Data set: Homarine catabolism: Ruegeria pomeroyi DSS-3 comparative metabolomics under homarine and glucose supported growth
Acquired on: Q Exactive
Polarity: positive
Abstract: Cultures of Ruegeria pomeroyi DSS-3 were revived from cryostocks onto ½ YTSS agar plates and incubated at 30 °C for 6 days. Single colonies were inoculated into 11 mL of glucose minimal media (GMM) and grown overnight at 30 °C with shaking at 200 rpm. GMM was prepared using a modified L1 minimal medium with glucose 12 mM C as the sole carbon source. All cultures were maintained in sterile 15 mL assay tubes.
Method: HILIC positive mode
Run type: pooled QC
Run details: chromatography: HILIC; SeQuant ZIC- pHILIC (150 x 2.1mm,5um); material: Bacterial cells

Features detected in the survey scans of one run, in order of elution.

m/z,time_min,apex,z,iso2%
190.057,12.28,2.2e4,-,-
170.012,12.32,2.3e4,-,-
358.996,12.33,1.9e4,-,-
206.967,12.33,3.3e4,-,-
212.975,12.37,3.1e4,-,-
235.092,12.38,9.4e4,-,-
161.092,12.41,1.0e5,-,-
69.045,12.41,4.8e4,-,-
80.948,12.41,3.1e4,-,-
73.077,12.41,1.9e4,-,-
128.082,12.41,1.9e4,-,-
131.082,12.41,2.8e4,-,-
111.092,12.42,1.3e5,-,-
144.065,12.42,9.0e4,-,-
126.103,12.42,7.8e4,-,-
103.087,12.42,7.5e4,-,-
98.072,12.42,7.4e4,-,-
117.102,12.42,6.6e4,-,-
115.087,12.42,5.7e4,-,-
109.076,12.42,5.4e4,-,-
127.087,12.42,4.7e4,-,-
129.102,12.42,4.6e4,-,-
140.082,12.42,3.9e4,-,-
143.081,12.42,3.5e4,-,-
112.087,12.42,3.3e4,-,-
126.066,12.42,2.9e4,-,-
100.051,12.42,2.8e4,-,-
97.084,12.42,2.6e4,-,-
158.118,12.42,2.5e4,-,-
122.071,12.42,2.5e4,-,-
138.055,12.42,2.4e4,-,-
162.076,12.42,2.4e4,-,-
155.054,12.42,2.3e4,-,-
99.092,12.42,2.3e4,-,-
321.103,12.44,3.3e4,-,-
299.121,12.44,1.2e5,1,-
278.143,12.45,6.1e4,1,-
84.081,12.47,2.1e4,-,-
214.107,12.48,8.7e4,1,-
316.188,12.54,3.6e4,-,-
141.074,12.55,1.1e5,-,-
181.011,12.55,4.7e4,-,-
124.100,12.55,3.9e4,-,-
87.092,12.56,9.5e4,-,-
161.092,12.56,4.6e4,-,-
180.087,12.57,4.1e4,-,-
100.076,12.58,8.3e4,1,-
93.041,12.59,2.3e4,-,-
105.045,12.61,2.2e4,-,-
102.128,12.63,7.4e4,-,-
393.119,12.67,1.0e5,-,-
588.233,12.68,2.3e4,-,-
140.037,12.68,2.1e4,-,-
123.100,12.69,8.5e4,-,-
461.128,12.69,3.6e4,-,-
400.148,12.69,3.0e4,-,-
379.150,12.70,3.1e4,-,-
731.302,12.70,5.8e4,-,-
371.187,12.71,6.0e4,-,-
434.137,12.71,1.8e4,-,-
399.127,12.72,4.1e4,-,-
462.123,12.72,2.9e4,-,-
730.298,12.73,1.7e4,-,-
93.041,12.73,2.0e4,-,-
95.061,12.77,1.4e5,-,-
144.065,12.77,1.3e5,-,-
86.061,12.77,1.3e5,-,-
127.087,12.77,1.2e5,-,-
140.082,12.77,1.2e5,-,-
143.081,12.77,1.1e5,-,-
131.081,12.77,1.1e5,-,-
176.139,12.77,1.0e5,-,-
129.102,12.77,1.0e5,-,-
100.051,12.77,9.6e4,-,-
192.024,12.77,9.3e4,-,-
84.064,12.77,9.2e4,-,-
99.092,12.77,8.9e4,-,-
128.082,12.77,8.5e4,-,-
89.035,12.77,8.1e4,-,-
80.948,12.77,8.1e4,-,-
126.066,12.77,8.0e4,-,-
81.045,12.77,7.9e4,-,-
124.087,12.77,7.8e4,-,-
114.066,12.77,7.7e4,-,-
145.097,12.77,7.3e4,-,-
171.076,12.77,7.3e4,-,-
112.087,12.77,7.1e4,-,-
112.051,12.77,6.9e4,-,-
109.076,12.77,6.4e4,-,-
129.066,12.77,6.3e4,-,-
122.071,12.77,6.1e4,-,-
123.055,12.77,6.1e4,-,-
113.108,12.77,6.0e4,-,-
116.071,12.77,5.9e4,-,-
158.117,12.77,5.9e4,-,-
146.092,12.77,5.8e4,-,-
156.077,12.77,4.9e4,-,-
91.051,12.77,4.9e4,-,-
103.051,12.77,4.6e4,-,-
138.066,12.77,4.5e4,-,-
155.054,12.77,4.3e4,-,-
93.074,12.77,4.2e4,-,-
100.040,12.77,4.2e4,-,-
180.109,12.77,4.0e4,-,-
367.094,12.77,3.9e4,-,-
88.051,12.77,3.9e4,-,-
110.072,12.77,3.8e4,-,-
122.081,12.77,3.8e4,-,-
435.104,12.77,3.7e4,-,-
127.050,12.77,3.7e4,-,-
92.071,12.77,3.7e4,-,-
138.055,12.77,3.7e4,-,-
195.123,12.77,3.7e4,-,-
105.067,12.77,3.6e4,-,-
70.066,12.77,3.5e4,-,-
132.077,12.77,3.4e4,-,-
159.076,12.77,2.9e4,-,-
202.180,12.77,2.9e4,-,-
133.061,12.77,2.9e4,-,-
150.102,12.77,2.8e4,-,-
291.118,12.77,2.7e4,-,-
131.118,12.77,2.6e4,-,-
125.082,12.77,2.5e4,-,-
352.259,12.77,2.5e4,-,-
157.097,12.77,2.2e4,-,-
115.050,12.77,2.2e4,-,-
168.069,12.77,2.1e4,-,-
286.249,12.77,2.0e4,-,-
114.055,12.77,1.8e4,-,-
127.062,12.77,1.8e4,-,-
138.091,12.78,5.0e4,-,-
324.059,12.80,2.7e4,-,-
181.011,12.85,6.0e4,-,-
124.100,12.85,4.6e4,-,-
144.065,12.85,2.4e4,-,-
117.102,12.85,2.1e4,-,-
200.975,12.85,2.4e4,-,-
178.993,12.87,8.7e4,-,-
138.091,12.87,5.3e4,-,-
140.037,12.88,1.8e4,-,-
484.116,12.90,9.2e4,-,-
506.099,12.93,4.1e4,-,-
428.036,12.94,3.8e4,-,-
485.120,12.94,1.9e4,-,-
198.965,12.95,3.3e4,-,-
138.091,12.95,5.1e4,-,-
138.091,12.97,4.7e4,-,-
140.037,13.00,1.9e4,-,-
138.091,13.03,4.7e4,-,-
427.095,13.05,2.1e4,-,-
138.091,13.10,4.9e4,-,-
100.076,13.11,8.9e4,-,-
300.885,13.13,2.3e4,-,-
278.903,13.13,7.2e4,-,-
218.936,13.14,4.5e4,-,-
138.091,13.18,5.2e4,-,-
197.122,13.27,3.6e4,-,-
84.045,13.28,1.1e5,-,-
87.092,13.28,8.0e4,-,-
181.011,13.28,7.1e4,-,-
97.076,13.28,6.3e4,-,-
124.100,13.28,5.8e4,-,-
144.065,13.28,4.3e4,-,-
161.092,13.28,4.0e4,-,-
192.024,13.28,3.6e4,-,-
117.066,13.28,2.5e4,-,-
115.087,13.28,2.4e4,-,-
117.102,13.28,2.1e4,-,-
62.982,13.29,8.6e4,-,-
140.959,13.29,3.8e4,-,-
234.918,13.29,2.0e4,-,-
141.074,13.30,5.7e4,-,-
400.887,13.30,4.3e4,-,-
181.011,13.30,2.9e4,-,-
124.100,13.30,1.9e4,-,-
87.092,13.30,1.0e5,-,-
147.076,13.30,5.4e4,-,-
107.967,13.30,5.0e4,-,-
105.043,13.30,4.1e4,-,-
161.092,13.30,2.8e4,-,-
162.929,13.32,2.1e4,-,-
144.927,13.33,9.0e4,-,-
356.880,13.33,3.2e4,1,-
84.064,13.34,7.0e4,-,-
240.918,13.34,1.9e4,-,-
203.956,13.35,2.2e4,-,-
138.091,13.36,5.1e4,-,-
78.956,13.36,3.6e4,-,-
202.921,13.40,2.4e4,-,-
123.040,13.41,5.4e4,-,-
168.946,13.43,2.9e4,-,-
447.028,13.50,2.4e4,-,-
370.054,13.51,3.0e4,1,-
469.010,13.51,2.8e4,-,-
157.042,13.52,2.8e4,-,-
391.032,13.52,7.6e4,-,-
413.014,13.54,2.4e4,-,-
217.970,13.55,6.2e4,-,-
138.091,13.55,5.2e4,-,-
97.076,13.55,1.3e5,-,-
